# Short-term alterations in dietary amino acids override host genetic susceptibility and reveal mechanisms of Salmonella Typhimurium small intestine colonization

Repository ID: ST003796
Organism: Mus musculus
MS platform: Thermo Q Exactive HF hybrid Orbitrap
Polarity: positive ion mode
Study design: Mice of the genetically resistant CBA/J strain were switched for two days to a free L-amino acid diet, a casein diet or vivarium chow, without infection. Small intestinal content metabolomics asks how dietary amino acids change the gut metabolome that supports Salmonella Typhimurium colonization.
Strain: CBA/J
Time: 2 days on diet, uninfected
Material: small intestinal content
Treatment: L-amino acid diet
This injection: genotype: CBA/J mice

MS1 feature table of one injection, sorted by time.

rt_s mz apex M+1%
572 1005.0899 9.6e5 29
572 275.0525 5.2e5 -
572 487.2874 1.2e6 -
572 804.6748 5.7e5 -
573 1005.5912 9.1e5 -
573 222.6558 8.9e5 -
573 262.1033 5.7e5 -
573 1005.8420 6.2e5 -
573 804.2733 5.5e5 -
573 774.9094 1.3e6 75
574 522.2029 3.7e6 21
574 274.1396 1.2e6 -
574 404.2504 7.7e5 23
574 487.7744 5.3e5 -
574 386.2396 8.0e5 19
574 444.2564 5.7e5 19
574 359.2035 1.3e6 16
574 476.2715 1.1e6 23
574 475.2874 8.4e5 26
574 454.2407 7.5e5 23
574 376.1461 6.6e5 18
575 389.2141 1.2e6 18
575 367.1724 6.3e5 -
575 462.2557 5.1e5 -
575 74.0964 3.3e6 -
575 260.0530 1.6e6 8
575 746.7844 6.0e5 -
575 876.7619 5.4e5 116
575 746.3834 5.3e5 -
575 397.2557 1.2e6 -
575 695.3593 3.4e6 74
575 932.7276 5.4e5 84
576 416.2505 8.1e5 -
576 579.8274 6.7e5 53
576 278.1234 8.6e5 -
576 408.7630 9.3e5 46
576 488.2829 7.4e5 17
576 383.2036 6.8e5 20
576 932.9785 5.7e5 -
576 279.0903 5.2e5 -
